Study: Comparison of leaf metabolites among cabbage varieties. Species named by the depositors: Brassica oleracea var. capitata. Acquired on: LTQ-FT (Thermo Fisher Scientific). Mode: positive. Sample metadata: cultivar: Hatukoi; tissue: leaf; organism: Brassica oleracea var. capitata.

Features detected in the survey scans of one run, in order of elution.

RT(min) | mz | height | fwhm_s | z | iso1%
54.76 | 723.436 | 1.1e4 | 5 | - | -
54.76 | 824.542 | 9.8e3 | 13 | - | -
54.76 | 666.604 | 8.4e3 | 18 | - | -
54.79 | 1125.615 | 1.5e4 | 20 | - | -
54.79 | 235.165 | 9.0e3 | 22 | - | -
54.79 | 608.268 | 7.9e3 | 13 | - | -
54.79 | 702.474 | 7.8e3 | 25 | - | -
54.81 | 1114.729 | 1.2e4 | 15 | - | -
54.81 | 1140.578 | 9.3e3 | 26 | - | -
54.84 | 540.447 | 1.1e4 | 15 | - | -
54.84 | 1369.381 | 9.6e3 | 31 | - | -
54.84 | 1121.732 | 9.5e3 | 78 | - | -
54.84 | 1153.155 | 8.1e3 | 11 | - | -
54.84 | 826.559 | 8.1e3 | 26 | - | -
54.87 | 934.648 | 1.7e4 | 33 | - | -
54.87 | 742.539 | 9.5e3 | 16 | - | -
54.90 | 850.252 | 1.2e4 | 26 | - | -
54.92 | 694.496 | 1.4e4 | 6 | - | -
54.95 | 898.631 | 3.9e4 | 16 | - | -
54.95 | 1039.489 | 2.7e4 | 11 | - | -
54.95 | 1041.485 | 2.3e4 | 10 | - | -
54.95 | 780.534 | 1.4e4 | 10 | - | -
54.95 | 1271.727 | 8.2e3 | 6 | - | -
54.98 | 1442.407 | 8.6e3 | 8 | - | -
55.04 | 469.354 | 3.2e4 | 119 | - | -
55.04 | 359.748 | 2.3e4 | 7 | - | -
55.04 | 539.615 | 2.2e4 | 10 | - | -
55.06 | 1495.779 | 2.2e4 | 31 | - | -
55.06 | 359.752 | 1.9e4 | 8 | - | -
55.06 | 269.814 | 1.8e4 | 7 | - | -
55.06 | 818.367 | 1.5e4 | 37 | - | -
55.09 | 811.401 | 6.0e4 | 16 | - | -
55.09 | 641.271 | 5.2e4 | 20 | - | -
55.09 | 1362.268 | 5.1e4 | 34 | - | -
55.09 | 376.022 | 4.1e4 | 6 | - | -
55.09 | 540.622 | 4.0e4 | 9 | - | -
55.09 | 640.287 | 2.7e4 | 20 | 1 | 42
55.09 | 811.878 | 2.4e4 | 25 | - | -
55.09 | 556.607 | 2.4e4 | 11 | - | -
55.09 | 1102.637 | 2.2e4 | 40 | - | -
55.09 | 843.456 | 1.5e4 | 14 | - | -
55.09 | 378.016 | 1.5e4 | 16 | - | -
55.09 | 541.260 | 1.2e4 | 12 | - | -
55.09 | 223.516 | 1.2e4 | 16 | - | -
55.12 | 579.271 | 2.3e4 | 40 | - | -
55.12 | 546.613 | 1.9e4 | 12 | - | -
55.12 | 376.052 | 1.4e4 | 21 | - | -
55.12 | 818.435 | 1.4e4 | 11 | - | -
55.12 | 609.324 | 1.0e4 | 10 | - | -
55.14 | 1104.709 | 2.5e4 | 80 | - | -
55.14 | 570.326 | 2.1e4 | 60 | 2 | 84
55.14 | 611.263 | 1.7e4 | 18 | - | -
55.14 | 835.411 | 1.6e4 | 21 | - | -
55.17 | 609.314 | 2.3e4 | 55 | - | -
55.17 | 1080.222 | 2.2e4 | 21 | 3 | 183
55.17 | 377.048 | 1.0e4 | 14 | - | -
55.17 | 1362.154 | 8.5e3 | 11 | - | -
55.19 | 1114.555 | 5.4e4 | 41 | 2 | 127
55.19 | 540.604 | 2.5e4 | 11 | 3 | 75
55.19 | 310.994 | 1.6e4 | 19 | - | -
55.19 | 551.330 | 1.4e4 | 18 | - | -
55.19 | 611.273 | 1.1e4 | 15 | - | -
55.22 | 267.951 | 2.6e4 | 5 | - | -
55.22 | 1116.058 | 2.5e4 | 31 | - | -
55.22 | 556.608 | 1.8e4 | 6 | - | -
55.22 | 235.185 | 1.8e4 | 21 | - | -
55.22 | 1361.716 | 1.8e4 | 9 | - | -
55.22 | 541.274 | 1.7e4 | 13 | - | -
55.22 | 642.275 | 1.5e4 | 66 | - | -
55.22 | 608.266 | 9.1e3 | 14 | - | -
55.24 | 1080.890 | 3.7e4 | 33 | - | -
55.27 | 818.898 | 2.1e4 | 18 | - | -
55.27 | 308.997 | 1.5e4 | 21 | - | -
55.29 | 265.953 | 5.2e4 | 6 | - | -
55.29 | 309.985 | 1.4e4 | 18 | - | -
55.32 | 311.992 | 3.8e4 | 19 | 1 | 22
55.32 | 311.988 | 2.6e4 | 19 | 1 | 32
55.34 | 1081.221 | 3.7e4 | 6 | - | -
55.36 | 308.977 | 1.2e4 | 12 | - | -
55.36 | 1124.758 | 8.6e3 | 15 | - | -
55.39 | 546.279 | 1.4e4 | 18 | - | -
55.41 | 1101.772 | 2.0e4 | 88 | - | -
55.44 | 541.617 | 2.0e4 | 21 | - | -
55.44 | 1124.535 | 1.1e4 | 17 | - | -
55.44 | 818.938 | 8.4e3 | 7 | - | -
55.49 | 810.339 | 6.1e4 | 13 | 2 | 85
55.49 | 623.262 | 1.0e4 | 15 | - | -
55.49 | 808.410 | 7.6e3 | 9 | - | -
55.51 | 534.937 | 4.4e4 | 25 | - | -
55.51 | 269.948 | 2.6e4 | 29 | - | -
55.51 | 1123.721 | 2.0e4 | 40 | - | -
55.51 | 535.272 | 2.0e4 | 29 | - | -
55.51 | 811.459 | 2.0e4 | 55 | - | -
55.51 | 626.345 | 1.8e4 | 51 | - | -
55.51 | 553.263 | 1.4e4 | 9 | - | -
55.51 | 810.980 | 1.4e4 | 28 | - | -
55.51 | 497.747 | 1.3e4 | 13 | - | -
55.51 | 555.309 | 1.2e4 | 15 | - | -
55.51 | 810.802 | 1.2e4 | 19 | - | -
55.51 | 306.980 | 1.1e4 | 13 | - | -
55.51 | 829.392 | 1.1e4 | 16 | - | -
55.51 | 533.266 | 9.8e3 | 16 | - | -
55.51 | 1218.521 | 8.6e3 | 26 | - | -
55.53 | 236.184 | 4.7e4 | 7 | - | -
55.56 | 610.273 | 6.0e4 | 12 | - | -
55.56 | 818.397 | 3.8e4 | 13 | 2 | 72
55.56 | 310.995 | 1.6e4 | 19 | - | -
55.56 | 308.977 | 1.6e4 | 18 | - | -
55.56 | 551.330 | 1.0e4 | 7 | - | -
55.56 | 1123.532 | 1.0e4 | 12 | - | -
55.56 | 812.376 | 1.0e4 | 7 | 2 | 75
55.56 | 1360.713 | 8.7e3 | 22 | 2 | 131
55.56 | 1217.465 | 8.5e3 | 12 | 1 | 111
55.56 | 1118.770 | 8.5e3 | 26 | - | -
55.58 | 311.999 | 2.2e4 | 7 | - | -
55.58 | 1124.652 | 2.0e4 | 21 | 1 | 33
55.58 | 1335.878 | 8.8e3 | 15 | - | -
55.63 | 236.182 | 1.9e4 | 9 | - | -
55.63 | 1103.638 | 8.2e3 | 29 | - | -
55.66 | 1123.649 | 3.8e4 | 21 | - | -
55.66 | 609.219 | 1.4e4 | 22 | - | -
55.66 | 311.004 | 1.3e4 | 13 | - | -
55.66 | 552.356 | 1.3e4 | 6 | - | -
55.66 | 404.707 | 1.1e4 | 13 | - | -
55.66 | 625.290 | 8.9e3 | 18 | - | -
55.66 | 810.287 | 8.5e3 | 19 | 2 | 118
55.66 | 811.844 | 7.8e3 | 32 | - | -
55.71 | 267.954 | 1.3e4 | 32 | - | -
55.73 | 236.184 | 5.8e4 | 9 | - | -
55.73 | 609.227 | 1.5e4 | 23 | - | -
55.76 | 625.250 | 9.0e3 | 10 | - | -
55.78 | 308.997 | 1.6e4 | 23 | - | -
55.83 | 1123.056 | 8.0e3 | 16 | - | -
55.85 | 551.854 | 4.7e4 | 25 | - | -
55.85 | 812.422 | 4.5e4 | 16 | - | -
55.85 | 1123.719 | 2.5e4 | 18 | 1 | 69
55.85 | 269.948 | 2.1e4 | 15 | - | -
55.85 | 308.977 | 1.7e4 | 32 | - | -
55.85 | 540.957 | 1.1e4 | 10 | - | -
55.88 | 819.919 | 1.4e4 | 47 | - | -
55.88 | 1118.651 | 8.5e3 | 22 | - | -
55.90 | 811.902 | 3.0e4 | 18 | 2 | 52
55.90 | 223.516 | 1.4e4 | 23 | - | -
55.90 | 1115.525 | 8.5e3 | 29 | - | -
55.95 | 1102.620 | 2.0e4 | 25 | - | -
55.95 | 810.828 | 8.8e3 | 16 | - | -
55.95 | 551.329 | 8.2e3 | 15 | - | -
56.00 | 555.307 | 8.5e3 | 16 | - | -
56.02 | 311.992 | 4.5e4 | 13 | - | -
56.02 | 1080.221 | 1.7e4 | 20 | - | -
56.05 | 269.948 | 3.0e4 | 13 | - | -
56.05 | 611.278 | 2.2e4 | 10 | - | -
56.05 | 829.392 | 1.2e4 | 31 | - | -
56.05 | 625.267 | 1.2e4 | 24 | - | -
56.07 | 380.033 | 5.7e4 | 24 | - | -
56.07 | 377.042 | 3.0e4 | 28 | - | -
56.07 | 1124.654 | 2.6e4 | 37 | - | -
56.07 | 309.986 | 2.4e4 | 7 | - | -
56.07 | 608.267 | 1.5e4 | 44 | - | -
56.07 | 546.280 | 1.4e4 | 13 | - | -
56.07 | 611.301 | 1.3e4 | 32 | - | -
56.07 | 540.624 | 1.1e4 | 10 | - | -
56.07 | 1114.524 | 9.9e3 | 19 | - | -
56.07 | 1119.694 | 9.6e3 | 16 | - | -
56.07 | 810.284 | 9.0e3 | 19 | - | -
56.07 | 811.841 | 9.0e3 | 26 | - | -
56.12 | 313.992 | 2.8e4 | 18 | - | -
56.12 | 311.987 | 2.4e4 | 10 | - | -
56.12 | 535.273 | 2.3e4 | 16 | - | -
56.12 | 497.747 | 1.4e4 | 16 | - | -
56.12 | 808.410 | 1.1e4 | 20 | - | -
56.14 | 811.901 | 2.7e4 | 15 | - | -
56.14 | 1120.731 | 1.7e4 | 18 | - | -
56.14 | 309.986 | 1.6e4 | 6 | - | -
56.14 | 1103.625 | 1.1e4 | 22 | - | -
56.17 | 818.376 | 1.2e4 | 13 | 2 | 63
56.17 | 1118.649 | 9.9e3 | 7 | - | -
56.17 | 736.381 | 9.9e3 | 19 | - | -
56.17 | 1280.565 | 8.2e3 | 28 | - | -
56.19 | 308.008 | 2.9e4 | 9 | - | -
56.22 | 1101.631 | 5.1e4 | 22 | 1 | 62
56.22 | 834.411 | 4.2e4 | 21 | 2 | 74
56.22 | 1362.772 | 3.4e4 | 16 | - | -
56.22 | 534.937 | 3.3e4 | 18 | - | -
56.22 | 570.827 | 3.2e4 | 12 | - | -
56.22 | 269.948 | 3.0e4 | 7 | - | -
56.22 | 570.326 | 2.8e4 | 12 | - | -
56.22 | 1123.723 | 2.7e4 | 20 | - | -
56.22 | 657.266 | 2.5e4 | 75 | - | -
56.22 | 545.945 | 2.4e4 | 16 | - | -
56.22 | 608.275 | 2.3e4 | 41 | - | -
56.22 | 626.346 | 2.1e4 | 13 | - | -
56.22 | 1218.524 | 1.7e4 | 13 | - | -
56.22 | 533.267 | 1.7e4 | 13 | - | -
56.22 | 623.263 | 1.7e4 | 4 | - | -
56.22 | 812.921 | 1.6e4 | 39 | - | -
56.22 | 404.707 | 1.5e4 | 9 | - | -
56.22 | 540.957 | 1.5e4 | 15 | - | -
56.22 | 818.937 | 1.4e4 | 9 | - | -
56.22 | 306.981 | 1.3e4 | 19 | - | -
56.22 | 1363.273 | 1.3e4 | 22 | - | -
56.22 | 641.290 | 1.2e4 | 13 | - | -
56.22 | 1125.546 | 1.1e4 | 19 | - | -
56.22 | 1103.917 | 1.1e4 | 9 | - | -
56.22 | 826.413 | 1.0e4 | 19 | - | -
56.22 | 829.894 | 1.0e4 | 17 | - | -
56.22 | 819.399 | 9.2e3 | 6 | - | -
56.24 | 534.941 | 2.3e4 | 12 | - | -
56.24 | 1217.522 | 1.4e4 | 28 | - | -
56.24 | 1360.714 | 8.3e3 | 23 | 2 | 176
56.27 | 1233.558 | 8.6e3 | 18 | - | -
56.29 | 307.989 | 2.1e4 | 15 | - | -
56.29 | 311.987 | 1.4e4 | 9 | - | -
56.29 | 1102.783 | 1.0e4 | 19 | - | -
56.29 | 310.008 | 7.7e3 | 41 | - | -
56.32 | 376.046 | 8.0e3 | 15 | - | -
56.42 | 312.000 | 1.4e4 | 9 | - | -
56.44 | 1123.053 | 1.3e4 | 8 | - | -
56.44 | 308.009 | 9.8e3 | 15 | - | -
56.44 | 310.995 | 7.8e3 | 9 | - | -
56.73 | 265.954 | 2.6e4 | 8 | - | -
56.80 | 235.183 | 4.0e4 | 6 | - | -
56.80 | 269.948 | 1.4e4 | 6 | - | -
